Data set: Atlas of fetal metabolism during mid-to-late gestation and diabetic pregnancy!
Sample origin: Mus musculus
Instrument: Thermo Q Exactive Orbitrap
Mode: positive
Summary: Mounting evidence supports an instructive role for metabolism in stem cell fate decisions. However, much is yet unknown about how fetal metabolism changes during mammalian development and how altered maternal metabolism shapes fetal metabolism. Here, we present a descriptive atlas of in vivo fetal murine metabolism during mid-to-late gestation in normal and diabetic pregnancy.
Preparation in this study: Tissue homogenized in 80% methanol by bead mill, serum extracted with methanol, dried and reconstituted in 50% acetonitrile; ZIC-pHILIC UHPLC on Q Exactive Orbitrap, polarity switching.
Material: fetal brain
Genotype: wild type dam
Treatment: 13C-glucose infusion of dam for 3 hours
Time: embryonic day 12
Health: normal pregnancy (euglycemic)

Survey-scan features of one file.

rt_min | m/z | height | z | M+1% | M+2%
8.33 | 159.1121 | 7.4e4 | - | - | -
8.33 | 161.0915 | 7.2e4 | - | - | -
8.33 | 359.0949 | 4.8e4 | - | - | -
8.33 | 187.0183 | 4.7e4 | - | - | -
8.33 | 373.1102 | 3.0e4 | - | - | -
8.33 | 279.1275 | 2.5e4 | - | - | -
8.33 | 280.2622 | 2.4e4 | - | - | -
8.33 | 184.1237 | 1.9e4 | - | - | -
8.39 | 212.1267 | 2.1e5 | - | - | -
8.39 | 445.0590 | 2.1e5 | - | - | -
8.39 | 205.0812 | 1.8e5 | - | - | -
8.39 | 172.0713 | 9.8e4 | - | - | -
8.39 | 264.0464 | 9.8e4 | - | - | -
8.39 | 606.1426 | 9.1e4 | - | - | -
8.39 | 263.0487 | 8.3e4 | - | - | -
8.39 | 384.0550 | 6.8e4 | - | - | -
8.39 | 455.0739 | 5.7e4 | - | - | -
8.39 | 264.0536 | 5.0e4 | - | - | -
8.39 | 616.1743 | 3.9e4 | - | - | -
8.39 | 190.0703 | 3.0e4 | - | - | -
8.39 | 306.0917 | 3.0e4 | - | - | -
8.39 | 210.0601 | 2.9e4 | - | - | -
8.39 | 256.0936 | 2.7e4 | - | - | -
8.39 | 442.1830 | 2.5e4 | - | - | -
8.39 | 304.2467 | 2.3e4 | - | - | -
8.39 | 290.0468 | 2.3e4 | - | - | -
8.39 | 134.0808 | 2.3e4 | - | - | -
8.44 | 300.0370 | 2.0e5 | 1 | 10 | -
8.44 | 317.0635 | 1.5e5 | - | - | -
8.44 | 212.1043 | 1.3e5 | - | - | -
8.44 | 212.1750 | 1.1e5 | - | - | -
8.44 | 656.0946 | 1.0e5 | - | - | -
8.44 | 212.0210 | 1.0e5 | - | - | -
8.44 | 250.0551 | 9.5e4 | - | - | -
8.44 | 318.0475 | 8.9e4 | - | - | -
8.44 | 325.0419 | 8.8e4 | - | - | -
8.44 | 212.1141 | 6.9e4 | - | - | -
8.44 | 260.0522 | 6.4e4 | - | - | -
8.44 | 195.0873 | 5.0e4 | - | - | -
8.44 | 342.0683 | 3.5e4 | - | - | -
8.44 | 122.9946 | 3.4e4 | - | - | -
8.44 | 299.0531 | 3.0e4 | - | - | -
8.44 | 533.0543 | 2.5e4 | - | - | -
8.44 | 432.2360 | 2.1e4 | - | - | -
8.44 | 168.0650 | 1.9e4 | - | - | -
8.44 | 160.1329 | 1.3e4 | - | - | -
8.49 | 191.0656 | 2.0e5 | - | - | -
8.49 | 483.0438 | 1.5e5 | - | - | -
8.49 | 315.1052 | 1.4e5 | - | - | -
8.49 | 216.0134 | 1.1e5 | - | - | -
8.49 | 213.0935 | 1.0e5 | - | - | -
8.49 | 195.0158 | 1.0e5 | - | - | -
8.49 | 282.0269 | 8.0e4 | - | - | -
8.49 | 268.0651 | 6.8e4 | - | - | -
8.49 | 613.1027 | 6.3e4 | - | - | -
8.49 | 628.1232 | 5.6e4 | 1 | 42 | 69
8.49 | 249.9979 | 4.1e4 | - | - | -
8.49 | 232.0441 | 4.0e4 | - | - | -
8.49 | 422.0341 | 3.3e4 | - | - | -
8.49 | 267.0811 | 3.2e4 | - | - | -
8.49 | 123.9786 | 2.8e4 | - | - | -
8.49 | 676.0679 | 2.7e4 | - | - | -
8.49 | 275.0377 | 2.3e4 | - | - | -
8.49 | 165.1129 | 2.1e4 | - | - | -
8.49 | 343.1217 | 2.1e4 | - | - | -
8.49 | 347.1654 | 2.0e4 | - | - | -
8.54 | 212.0342 | 1.7e5 | - | - | -
8.54 | 211.9599 | 1.6e5 | - | - | -
8.54 | 168.0285 | 9.9e4 | - | - | -
8.54 | 614.1065 | 9.5e4 | 1 | 39 | -
8.54 | 639.0700 | 8.6e4 | - | - | -
8.54 | 615.1514 | 6.1e4 | - | - | -
8.54 | 382.1469 | 5.1e4 | - | - | -
8.54 | 146.0265 | 4.0e4 | - | - | -
8.54 | 138.0546 | 3.8e4 | - | - | -
8.54 | 257.0410 | 3.7e4 | - | - | -
8.54 | 631.1331 | 3.7e4 | - | - | -
8.54 | 132.0652 | 3.2e4 | - | - | -
8.54 | 630.0682 | 3.0e4 | - | - | -
8.54 | 255.0634 | 2.8e4 | - | - | -
8.54 | 401.2461 | 2.4e4 | - | - | -
8.54 | 191.1100 | 2.3e4 | - | - | -
8.54 | 166.0969 | 1.8e4 | - | - | -
8.54 | 115.0695 | 1.7e4 | - | - | -
8.54 | 439.2083 | 1.4e4 | - | - | -
8.60 | 235.0915 | 1.1e5 | - | - | -
8.60 | 152.0468 | 9.8e4 | - | - | -
8.60 | 375.0425 | 9.4e4 | - | - | -
8.60 | 212.0715 | 8.2e4 | - | - | -
8.60 | 212.0806 | 7.8e4 | - | - | -
8.60 | 413.0270 | 6.2e4 | - | - | -
8.60 | 431.0450 | 3.0e4 | - | - | -
8.60 | 433.0518 | 2.7e4 | - | - | -
8.60 | 422.2225 | 2.6e4 | - | - | -
8.60 | 245.0413 | 1.8e4 | - | - | -
8.65 | 141.9808 | 1.3e5 | - | - | -
8.65 | 749.1047 | 8.5e4 | - | - | -
8.65 | 142.0428 | 5.6e4 | - | - | -
8.65 | 241.0479 | 5.4e4 | - | - | -
8.65 | 890.1238 | 4.5e4 | - | - | -
